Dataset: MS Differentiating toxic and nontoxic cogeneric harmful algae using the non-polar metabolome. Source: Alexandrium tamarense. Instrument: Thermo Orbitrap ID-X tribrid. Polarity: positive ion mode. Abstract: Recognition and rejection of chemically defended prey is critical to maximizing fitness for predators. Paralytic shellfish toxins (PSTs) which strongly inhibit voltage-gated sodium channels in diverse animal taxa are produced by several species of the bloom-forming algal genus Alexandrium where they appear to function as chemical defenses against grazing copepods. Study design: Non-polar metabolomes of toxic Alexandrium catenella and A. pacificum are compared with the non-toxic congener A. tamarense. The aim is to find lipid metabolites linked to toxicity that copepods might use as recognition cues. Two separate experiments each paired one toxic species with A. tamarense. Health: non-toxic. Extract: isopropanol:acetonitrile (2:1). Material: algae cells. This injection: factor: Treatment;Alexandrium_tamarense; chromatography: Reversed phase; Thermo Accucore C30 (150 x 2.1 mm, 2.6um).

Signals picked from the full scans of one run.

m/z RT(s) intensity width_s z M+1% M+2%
909.767 464 4.4e5 5 - - -
997.794 464 2.2e6 4 1 76 -
173.449 464 1.7e6 4 - - -
1845.491 464 1.6e6 3 1 138 72
804.708 464 1.4e6 5 - - -
959.782 464 1.2e6 3 - - -
1824.431 464 1.1e6 6 1 129 -
902.761 464 9.7e5 3 - - -
1643.405 464 6.7e5 7 - - -
881.743 464 6.7e5 13 - - -
810.755 465 3.4e6 4 1 58 -
1025.836 465 2.3e6 3 - - -
1895.507 465 2.1e6 4 1 127 94
1009.797 465 6.9e5 4 1 72 -
850.786 465 6.1e5 4 - - -
973.804 465 6.1e5 7 - - -
1146.849 465 4.9e5 4 1 96 -
1784.210 465 4.4e5 5 - - -
1078.880 466 2.4e6 5 1 85 34
1024.833 466 2.0e6 4 - - -
1029.868 466 1.9e6 4 1 42 -
956.771 466 1.6e6 5 1 61 -
1874.447 466 1.4e6 4 1 123 81
1945.522 466 1.4e6 3 1 114 -
836.770 466 7.3e5 6 1 77 -
926.721 466 7.0e5 6 - - -
623.504 466 6.4e5 3 - - -
982.785 466 5.5e5 5 1 64 -
940.687 466 5.1e5 7 - - -
173.448 466 1.4e6 7 - - -
830.724 466 7.4e5 12 - - -
1011.821 466 5.3e5 5 - - -
745.632 466 4.8e5 4 - - -
996.803 467 3.0e6 5 - - -
672.596 467 1.3e6 4 - - -
824.771 467 1.3e6 4 1 59 -
880.739 467 1.3e6 10 - - -
999.741 467 1.2e6 7 1 84 -
1022.817 467 1.2e6 3 - - -
989.700 467 7.4e5 7 1 86 -
